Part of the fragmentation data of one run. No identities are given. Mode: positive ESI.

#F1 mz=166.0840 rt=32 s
[84.9554 2]
[110.0333 7]
[120.0812 100]
[121.0828 2]
[131.0495 7]
[149.0653 3]
[163.0299 2]
[166.0859 41]

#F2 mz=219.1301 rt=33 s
[105.0324 100]
[113.0629 33]
[132.0983 43]
[147.1002 38]
[173.0296 37]
[173.1303 39]
[174.0942 56]
[176.1100 51]
[189.0799 37]
[201.1153 42]

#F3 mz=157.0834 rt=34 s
[95.0852 4]
[99.0428 5]
[111.0768 5]
[112.1098 3]
[113.0047 4]
[125.0024 4]
[134.0491 4]
[139.0739 3]
[140.0700 3]
[157.0834 100]

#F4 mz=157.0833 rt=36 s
[81.0375 2]
[95.0867 6]
[111.0764 2]
[112.1116 14]
[113.0916 2]
[115.9656 2]
[116.0720 3]
[139.0763 7]
[146.0499 2]
[157.0835 100]

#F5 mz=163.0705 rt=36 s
[77.0406 28]
[95.0476 23]
[105.0345 100]
[106.0241 20]
[120.0233 29]
[122.1021 29]
[127.0752 35]
[131.0383 23]
[145.0869 40]
[160.0792 25]

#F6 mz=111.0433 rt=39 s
[83.0480 8]
[87.0041 31]
[88.0035 8]
[96.0107 28]
[97.0118 11]
[97.9926 7]
[99.9498 8]
[111.0448 100]

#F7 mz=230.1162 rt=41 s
[86.0970 7]
[87.0465 5]
[105.0351 5]
[117.0681 5]
[135.0978 5]
[183.0349 6]
[189.0383 8]
[215.0951 21]
[216.0979 6]
[230.1196 100]

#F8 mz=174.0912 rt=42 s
[99.0430 3]
[124.9466 4]
[128.0771 3]
[137.0991 4]
[144.0855 5]
[148.0406 4]
[149.9394 4]
[156.1347 7]
[171.2003 5]
[174.0898 100]

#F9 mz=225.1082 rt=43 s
[108.0307 11]
[123.0362 8]
[152.0768 15]
[163.0615 10]
[167.1094 10]
[185.0782 11]
[190.1660 10]
[190.9663 9]
[214.0485 11]
[225.1113 100]

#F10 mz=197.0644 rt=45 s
[85.9477 5]
[86.0628 8]
[110.0188 5]
[125.0075 5]
[140.0440 29]
[151.0727 6]
[167.0753 6]
[173.9930 5]
[190.9628 6]
[197.0645 100]

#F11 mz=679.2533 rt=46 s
[149.0498 3]
[300.1537 3]
[311.0838 5]
[317.0594 3]
[337.1059 54]
[338.1101 16]
[341.1613 3]
[344.0415 4]
[365.1337 100]
[366.1384 17]

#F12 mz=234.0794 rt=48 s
[120.0825 30]
[130.9648 34]
[154.0744 38]
[174.0896 29]
[190.0860 38]
[192.0678 30]
[216.0943 31]
[217.0367 30]
[228.0760 49]
[234.0788 100]

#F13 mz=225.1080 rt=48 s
[82.0320 10]
[99.0561 7]
[160.1075 8]
[163.0458 9]
[172.0133 8]
[178.1246 8]
[183.0397 9]
[195.0146 12]
[209.0767 9]
[225.1059 100]

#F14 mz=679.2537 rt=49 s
[261.1143 3]
[337.1046 78]
[338.1104 8]
[339.1134 4]
[365.0806 9]
[365.1358 100]
[366.1383 22]
[366.2417 4]
[367.1408 8]
[403.0951 5]

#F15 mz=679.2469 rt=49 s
[163.0766 3]
[337.0640 4]
[337.1039 57]
[338.1091 9]
[339.1082 3]
[355.3591 2]
[365.1361 100]
[366.1381 20]
[367.1523 5]
[497.0107 2]

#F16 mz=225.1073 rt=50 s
[141.0214 6]
[149.0629 8]
[150.0347 8]
[174.0339 9]
[180.0436 8]
[181.1312 7]
[183.0797 8]
[209.0779 6]
[214.0473 6]
[225.1087 100]

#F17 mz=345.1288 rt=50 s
[102.0964 8]
[105.0317 45]
[143.1028 8]
[149.0515 8]
[163.0748 100]
[164.0765 22]
[216.0988 9]
[218.9376 7]
[291.2552 8]
[343.1250 18]

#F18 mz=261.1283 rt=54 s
[124.0269 6]
[143.1028 10]
[144.0619 6]
[171.0862 14]
[180.0949 10]
[184.0355 6]
[187.0327 7]
[199.0617 6]
[218.0463 7]
[261.1291 100]

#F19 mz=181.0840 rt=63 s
[100.0373 9]
[123.0449 7]
[124.0474 12]
[131.0371 4]
[159.9711 5]
[162.0815 6]
[162.8174 5]
[167.0221 4]
[171.0850 19]
[181.0828 100]

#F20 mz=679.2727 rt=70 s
[97.0291 4]
[337.1025 39]
[365.1338 100]
[366.1412 14]
[367.1363 5]
[468.5528 4]
[482.0880 3]
[520.1172 5]
[568.0174 4]
[600.1895 3]

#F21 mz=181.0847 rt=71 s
[97.9695 11]
[113.9629 6]
[135.0671 7]
[137.0604 19]
[141.9560 5]
[159.9650 6]
[163.0641 8]
[165.0549 24]
[170.0837 5]
[181.0832 100]

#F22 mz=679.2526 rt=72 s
[181.0844 2]
[229.0367 2]
[337.0366 2]
[337.1052 56]
[338.1099 8]
[345.7132 2]
[365.1346 100]
[366.1395 15]
[367.1411 6]

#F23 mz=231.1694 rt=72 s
[84.9626 25]
[123.0820 30]
[125.0986 40]
[157.0891 26]
[179.0807 37]
[193.1232 26]
[195.1008 36]
[215.0219 46]
[222.0121 27]
[231.1669 100]

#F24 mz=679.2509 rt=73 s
[137.0809 3]
[149.0597 2]
[252.1017 2]
[337.1029 50]
[338.1073 10]
[365.1340 100]
[366.1361 21]
[366.7293 3]
[367.1438 5]
[558.0731 3]

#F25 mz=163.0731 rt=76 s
[99.0389 6]
[105.0338 64]
[117.9592 6]
[119.0571 8]
[120.0474 9]
[137.0126 9]
[139.0607 9]
[140.0552 9]
[145.0031 7]
[163.0762 100]

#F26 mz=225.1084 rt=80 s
[108.0473 8]
[113.0098 9]
[141.0172 11]
[149.0924 9]
[164.9999 10]
[179.1064 13]
[208.1068 13]
[214.9737 11]
[216.0781 9]
[225.1102 100]

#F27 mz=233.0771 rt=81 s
[87.0222 5]
[95.0599 4]
[105.0323 12]
[123.0775 4]
[186.0838 5]
[192.1073 4]
[205.0656 5]
[209.0554 7]
[215.0249 7]
[233.0766 100]

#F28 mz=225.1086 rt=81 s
[105.0310 12]
[106.0354 6]
[111.0829 5]
[113.0531 5]
[136.9130 7]
[137.9854 5]
[164.1145 5]
[197.0287 6]
[215.0223 7]
[225.1095 100]

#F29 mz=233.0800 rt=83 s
[105.0339 6]
[135.1178 3]
[151.0667 4]
[153.0513 3]
[175.0773 3]
[183.0115 2]
[190.1378 2]
[201.9331 6]
[209.0658 8]
[233.0774 100]

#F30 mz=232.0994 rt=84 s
[79.0559 20]
[115.0556 20]
[143.0720 22]
[172.0439 20]
[182.0369 21]
[188.0671 17]
[209.0582 20]
[210.0372 17]
[215.0233 38]
[232.0966 100]

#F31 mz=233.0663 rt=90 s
[77.0453 46]
[105.0379 100]
[135.0926 32]
[151.0633 31]
[171.0287 31]
[196.0751 37]
[204.0151 29]
[209.0643 82]
[215.0222 49]
[219.0732 38]

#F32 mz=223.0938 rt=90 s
[81.0684 3]
[161.0131 3]
[177.9868 3]
[178.0502 3]
[182.9030 3]
[201.0948 3]
[203.0559 3]
[205.0483 5]
[220.0525 3]
[223.0934 100]

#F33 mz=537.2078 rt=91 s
[223.0948 8]
[225.1113 12]
[228.0726 2]
[265.2652 4]
[283.0566 4]
[325.0648 3]
[337.1041 100]
[338.1108 22]
[339.1186 3]
[365.1389 4]

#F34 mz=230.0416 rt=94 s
[107.0469 7]
[114.0935 7]
[116.0696 7]
[150.0686 7]
[151.0631 7]
[158.0932 9]
[170.0387 8]
[173.0085 7]
[199.0794 10]
[230.0428 100]

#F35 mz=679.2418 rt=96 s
[192.0624 4]
[206.0918 3]
[337.1015 51]
[338.1066 8]
[364.9129 3]
[365.1373 100]
[366.1432 18]
[367.1359 8]
[645.8657 4]
[677.2038 4]

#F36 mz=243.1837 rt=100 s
[102.0903 27]
[142.0856 10]
[161.0060 11]
[163.0154 10]
[163.0820 14]
[196.0477 10]
[214.0877 10]
[226.1521 14]
[229.1110 19]
[243.1809 100]

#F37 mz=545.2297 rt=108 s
[139.0407 5]
[158.0961 51]
[214.0845 16]
[231.1112 100]
[232.1165 22]
[233.0743 13]
[282.1462 5]
[337.1041 92]
[338.1081 20]
[385.0830 5]

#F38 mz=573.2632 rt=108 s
[158.0950 27]
[159.1036 8]
[188.0684 13]
[214.0811 10]
[231.1138 100]
[261.1132 21]
[337.1052 34]
[365.1349 48]
[366.1389 8]
[571.2187 9]

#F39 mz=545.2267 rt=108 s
[141.0683 8]
[157.0880 12]
[158.0954 53]
[188.0749 12]
[214.0867 29]
[231.1107 100]
[232.1151 27]
[233.0762 29]
[337.1026 98]
[338.1143 10]

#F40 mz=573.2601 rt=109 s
[158.0970 22]
[198.0699 11]
[214.0849 13]
[231.1135 84]
[261.1105 36]
[337.1086 51]
[338.1054 24]
[365.1377 100]
[366.1379 16]
[571.2574 14]

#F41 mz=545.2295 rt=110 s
[158.0961 18]
[159.0996 5]
[168.0797 12]
[187.1093 4]
[231.1125 50]
[233.0764 8]
[337.1053 100]
[338.1034 21]
[525.1792 4]
[543.1063 5]

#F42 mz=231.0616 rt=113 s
[130.0642 18]
[149.0492 7]
[154.0680 20]
[158.0970 100]
[159.1005 24]
[168.0885 8]
[194.0888 8]
[209.0621 16]
[214.0838 20]
[231.0602 24]

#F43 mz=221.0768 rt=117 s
[125.0626 11]
[162.0536 10]
[172.0240 9]
[176.0871 10]
[185.0180 10]
[185.1117 13]
[193.1089 12]
[197.0100 10]
[219.0204 10]
[221.0795 100]

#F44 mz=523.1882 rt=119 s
[209.0760 12]
[300.9979 9]
[308.0864 9]
[336.8663 8]
[337.1028 100]
[338.1078 23]
[342.0721 9]
[507.4951 10]
[521.2078 9]
[521.2600 9]

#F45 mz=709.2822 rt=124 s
[158.0969 24]
[185.1052 7]
[188.0705 10]
[214.0865 12]
[231.1130 100]
[232.1146 20]
[365.1387 39]
[366.1409 9]
[369.2230 5]
[501.1616 8]

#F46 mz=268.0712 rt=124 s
[117.0191 74]
[184.0731 79]
[185.0882 100]
[202.1663 72]
[215.0179 79]
[233.0817 72]
[249.0742 98]
[254.0114 72]
[260.0923 70]
[266.1769 89]

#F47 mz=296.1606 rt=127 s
[163.1168 6]
[209.1206 6]
[211.0262 7]
[227.8878 6]
[228.0422 6]
[250.0825 6]
[278.1493 6]
[290.9069 6]
[294.1870 7]
[296.1611 100]

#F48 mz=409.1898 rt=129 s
[120.0772 22]
[139.0391 24]
[196.1709 20]
[257.0869 26]
[257.1417 22]
[287.0554 24]
[388.1738 22]
[390.1560 19]
[391.1901 100]
[407.2006 22]

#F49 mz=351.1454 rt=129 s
[142.0848 8]
[203.0665 7]
[221.1373 10]
[254.1203 6]
[283.0946 8]
[315.1176 9]
[331.1399 9]
[349.1441 12]
[349.1824 100]
[351.1501 7]

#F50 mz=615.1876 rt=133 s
[301.0719 15]
[304.1228 2]
[332.1078 2]
[337.1041 100]
[338.0611 3]
[338.1088 23]
[612.2060 2]
[612.2670 2]
[613.2476 3]

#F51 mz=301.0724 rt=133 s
[122.8534 11]
[137.0606 10]
[159.1190 10]
[173.1314 10]
[225.0748 11]
[251.7940 10]
[267.1178 12]
[275.1137 17]
[284.0915 11]
[301.0702 100]

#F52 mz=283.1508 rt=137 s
[121.0559 6]
[123.0828 5]
[134.0990 5]
[206.0539 5]
[212.0723 5]
[245.0478 4]
[255.1021 5]
[265.1091 6]
[265.1456 11]
[283.1501 100]

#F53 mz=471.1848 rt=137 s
[162.0949 5]
[234.0858 10]
[243.0917 5]
[259.0793 5]
[324.1161 5]
[453.2195 5]
[468.1619 5]
[469.2087 9]
[469.2696 5]
[471.1822 100]

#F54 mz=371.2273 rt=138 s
[89.0583 100]
[133.0837 94]
[137.0584 19]
[147.0754 16]
[177.1098 59]
[265.1647 12]
[267.0778 14]
[275.0955 12]
[284.1897 13]
[371.2235 87]

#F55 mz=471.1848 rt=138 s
[99.0597 9]
[163.0746 10]
[184.0957 11]
[234.0900 13]
[283.1537 12]
[382.1064 14]
[432.1847 9]
[469.1946 19]
[469.2326 11]
[471.1825 100]

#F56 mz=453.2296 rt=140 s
[225.1136 10]
[265.1072 13]
[295.1380 13]
[303.0831 11]
[435.2224 55]
[436.2322 20]
[451.1518 19]
[451.1884 12]
[451.2208 26]
[453.2296 100]

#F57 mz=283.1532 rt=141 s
[157.0486 3]
[192.0523 4]
[202.9991 4]
[211.1044 5]
[253.0309 3]
[265.1366 16]
[266.1483 5]
[267.1187 4]
[281.1345 16]
[283.1515 100]

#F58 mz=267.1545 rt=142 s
[97.0604 5]
[123.0851 5]
[152.0740 7]
[176.1078 5]
[204.0771 6]
[235.9162 5]
[243.1497 5]
[245.0106 6]
[250.1103 6]
[267.1567 100]

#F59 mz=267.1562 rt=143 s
[81.0320 3]
[123.0356 3]
[152.0694 4]
[199.0177 3]
[209.1201 5]
[222.1131 3]
[250.1471 3]
[251.1674 4]
[264.2919 3]
[267.1568 100]

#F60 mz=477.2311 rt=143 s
[120.0783 7]
[216.0650 6]
[233.1121 5]
[247.0892 7]
[337.1071 8]
[360.1774 7]
[443.0954 5]
[475.2089 6]
[475.2558 14]
[477.2303 100]

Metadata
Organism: Homo sapiens
Acquired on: maXis
Material: feces
Data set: Danone fermentation study
Tags: fecal, fermentation, fermented foods
Accession: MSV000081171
